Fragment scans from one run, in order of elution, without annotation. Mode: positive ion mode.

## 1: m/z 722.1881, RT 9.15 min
237.063(13)
238.064(9)
239.061(11)
299.050(5)
300.050(5)
301.047(5)
355.061(9)
356.062(11)
357.059(17)
358.059(12)
359.019(6)
359.057(4)
360.019(6)
361.018(8)
362.018(5)
431.081(6)
432.082(5)
722.188(100)

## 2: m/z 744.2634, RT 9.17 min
149.020(13)
163.037(17)
167.032(17)
181.050(18)
225.023(19)
237.062(100)
238.063(43)
239.068(22)
281.038(17)
299.049(48)
300.048(21)
301.048(12)
355.061(35)
356.062(16)
359.020(29)
429.081(17)
467.099(13)
541.120(15)

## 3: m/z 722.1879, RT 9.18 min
237.062(14)
238.063(10)
239.062(10)
286.994(5)
299.050(6)
300.050(4)
301.048(6)
355.061(9)
356.061(11)
357.059(17)
358.059(12)
359.020(6)
360.020(6)
361.018(8)
362.018(5)
431.082(6)
432.080(5)
722.188(100)

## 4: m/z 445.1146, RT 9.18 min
73.010(29)
91.024(22)
147.039(21)
149.019(66)
150.021(17)
167.031(73)
207.013(22)
225.025(74)
226.025(17)
227.023(15)
324.975(27)
341.007(50)
342.010(15)
342.994(19)
343.988(15)
359.020(100)
360.018(36)
361.017(22)

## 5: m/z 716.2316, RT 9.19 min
223.046(23)
225.025(15)
237.062(92)
238.063(21)
281.037(15)
284.996(31)
299.049(42)
300.050(12)
341.008(20)
355.061(100)
356.061(35)
357.059(19)
359.019(55)
360.020(18)
361.018(12)
371.093(21)
429.083(28)
430.083(12)

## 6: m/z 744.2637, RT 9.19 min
149.020(27)
167.032(23)
225.025(27)
237.062(44)
238.064(16)
239.077(24)
281.038(29)
299.048(100)
300.048(19)
301.049(24)
355.062(40)
356.064(15)
359.020(51)
360.021(17)
415.029(21)
467.099(23)
541.119(15)
742.523(14)

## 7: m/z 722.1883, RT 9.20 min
237.062(18)
238.063(9)
239.060(9)
286.995(6)
299.050(5)
300.050(5)
301.047(6)
355.061(8)
356.061(11)
357.060(15)
358.060(12)
359.018(6)
360.022(7)
361.017(10)
362.018(7)
373.091(5)
431.083(8)
722.188(100)

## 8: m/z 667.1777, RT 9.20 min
73.011(10)
147.041(12)
149.019(22)
167.031(19)
221.068(13)
225.025(27)
239.079(21)
284.997(24)
299.050(25)
341.007(42)
342.008(12)
355.061(31)
356.058(12)
359.019(100)
360.019(40)
361.017(19)
429.083(21)
430.082(13)

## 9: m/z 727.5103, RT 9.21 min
115.082(1)
119.056(1)
173.131(2)
231.179(1)
724.185(3)
725.184(3)
727.510(100)

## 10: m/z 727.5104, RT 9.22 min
115.082(1)
117.063(1)
173.131(2)
185.113(1)
231.178(1)
724.184(2)
725.187(2)
727.510(100)

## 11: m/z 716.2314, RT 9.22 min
173.131(14)
223.046(18)
225.025(15)
237.062(74)
238.064(14)
281.038(12)
284.996(28)
299.049(36)
300.050(11)
341.008(17)
355.061(100)
356.061(35)
357.059(18)
359.020(50)
360.019(17)
371.093(23)
429.082(30)
430.082(12)

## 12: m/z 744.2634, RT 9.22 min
149.021(17)
167.033(19)
221.066(24)
225.026(20)
237.062(18)
239.077(30)
281.038(25)
299.049(100)
300.048(26)
301.046(18)
341.011(12)
344.966(16)
355.061(14)
359.018(46)
360.022(11)
361.017(23)
415.029(18)
742.517(16)

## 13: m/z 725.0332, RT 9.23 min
115.082(20)
117.062(4)
173.131(31)
185.113(7)
214.136(9)
231.178(14)
243.159(4)
371.236(4)
721.187(14)
722.187(100)
723.187(99)
725.030(4)

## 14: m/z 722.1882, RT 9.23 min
115.082(14)
117.063(7)
173.130(27)
231.177(8)
237.063(16)
238.063(12)
239.060(13)
284.999(6)
286.995(7)
299.050(6)
301.049(6)
355.060(8)
356.060(15)
357.059(20)
358.059(15)
361.017(13)
431.077(6)
722.186(100)

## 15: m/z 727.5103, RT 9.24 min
115.082(1)
173.131(2)
185.113(1)
214.136(1)
724.183(1)
725.182(1)
727.510(100)

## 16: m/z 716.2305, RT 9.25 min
115.082(21)
173.131(39)
223.046(23)
225.025(14)
237.062(79)
238.064(21)
284.996(23)
299.050(42)
341.007(22)
355.061(100)
356.061(34)
357.058(18)
359.019(52)
360.020(18)
361.018(11)
371.092(26)
429.082(31)
430.082(17)

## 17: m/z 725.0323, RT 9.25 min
80.997(9)
115.082(47)
117.061(15)
173.131(99)
174.135(14)
185.113(29)
214.136(34)
231.178(33)
233.158(13)
243.160(17)
289.226(12)
347.272(8)
429.275(9)
487.319(9)
721.192(17)
722.187(89)
723.186(100)
725.029(11)

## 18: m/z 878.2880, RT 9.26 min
299.050(7)
355.060(21)
356.061(8)
359.048(32)
360.049(10)
371.094(8)
433.070(33)
434.069(11)
435.066(7)
467.098(38)
468.099(14)
469.095(10)
541.119(100)
542.119(48)
543.117(33)
544.117(11)
615.138(10)
616.140(8)

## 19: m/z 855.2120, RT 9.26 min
223.046(8)
284.996(7)
299.050(11)
300.050(6)
301.047(5)
355.061(29)
356.061(21)
357.059(21)
358.059(6)
359.020(9)
360.020(6)
361.017(6)
371.092(9)
372.093(7)
373.089(8)
429.082(5)
431.081(6)
855.211(100)

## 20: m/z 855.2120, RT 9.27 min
223.046(7)
284.997(6)
299.050(10)
300.050(5)
301.047(5)
355.061(25)
356.062(19)
357.059(18)
358.060(5)
359.019(8)
360.020(5)
361.018(5)
371.093(8)
372.093(5)
373.090(6)
429.083(4)
431.081(5)
855.211(100)

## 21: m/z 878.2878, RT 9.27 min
239.078(10)
299.049(14)
355.061(40)
356.062(17)
357.059(10)
359.047(33)
360.046(9)
371.093(10)
433.069(33)
434.071(11)
467.097(37)
468.099(14)
469.096(11)
541.118(100)
542.119(50)
543.117(33)
544.117(12)
615.140(12)

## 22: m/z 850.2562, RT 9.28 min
223.046(20)
281.038(12)
284.996(15)
297.070(8)
299.049(30)
300.050(8)
341.008(12)
355.060(100)
356.061(35)
357.059(18)
359.019(29)
360.019(9)
371.092(36)
372.093(13)
373.085(8)
429.083(23)
430.083(10)
445.114(11)

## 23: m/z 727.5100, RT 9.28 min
115.082(1)
173.131(2)
185.113(1)
727.510(100)

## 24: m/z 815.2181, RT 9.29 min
149.020(18)
167.032(15)
221.066(20)
225.025(15)
239.078(36)
266.984(8)
281.037(21)
284.996(20)
299.049(54)
300.050(14)
341.008(9)
355.060(100)
356.061(35)
357.059(19)
359.019(23)
360.020(8)
415.030(17)
429.081(8)

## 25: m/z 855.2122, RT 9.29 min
223.046(5)
284.996(5)
299.050(7)
300.050(4)
355.061(20)
356.061(14)
357.059(15)
358.059(4)
359.020(6)
360.020(4)
361.018(4)
371.092(6)
372.093(4)
373.090(5)
429.083(4)
430.083(3)
431.082(4)
855.212(100)

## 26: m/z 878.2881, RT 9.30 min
167.032(10)
239.078(18)
299.049(26)
355.060(55)
356.061(28)
357.059(18)
359.046(36)
371.092(12)
429.083(12)
433.069(31)
434.071(10)
467.098(35)
468.098(13)
541.119(100)
542.119(43)
543.118(34)
544.118(11)
615.139(11)

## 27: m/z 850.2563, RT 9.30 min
223.046(20)
281.038(12)
284.996(15)
297.070(8)
299.049(29)
300.051(7)
341.008(12)
355.061(100)
356.061(35)
357.059(19)
359.020(28)
360.020(9)
371.093(37)
372.093(13)
373.086(8)
429.083(24)
430.084(11)
445.114(11)

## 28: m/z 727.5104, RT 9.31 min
173.132(1)
185.113(1)
231.179(1)
727.510(100)

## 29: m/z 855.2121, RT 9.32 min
223.046(6)
281.037(4)
284.997(5)
299.050(8)
300.050(4)
355.061(21)
356.062(16)
357.059(16)
358.059(4)
359.020(6)
360.020(4)
361.018(5)
371.092(6)
372.093(5)
373.090(5)
430.084(4)
431.082(4)
855.212(100)

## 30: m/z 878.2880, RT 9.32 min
239.079(9)
299.050(14)
355.061(33)
356.061(16)
357.059(8)
359.047(32)
360.047(9)
371.094(9)
433.070(30)
434.070(10)
467.098(37)
468.098(14)
469.096(10)
541.119(100)
542.120(45)
543.117(32)
544.116(12)
615.140(11)

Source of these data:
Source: Rivulariaceae (cyanobacteria)
Acquired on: maXis
Preparation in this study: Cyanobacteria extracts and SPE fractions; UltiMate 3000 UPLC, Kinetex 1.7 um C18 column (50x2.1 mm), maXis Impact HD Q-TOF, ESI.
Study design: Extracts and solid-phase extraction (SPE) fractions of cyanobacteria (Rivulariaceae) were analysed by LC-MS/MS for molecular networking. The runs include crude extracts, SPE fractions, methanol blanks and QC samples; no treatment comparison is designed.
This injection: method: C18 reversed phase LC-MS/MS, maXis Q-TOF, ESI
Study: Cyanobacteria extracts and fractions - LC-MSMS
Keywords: Rivulariaceae, Cyanobacteria
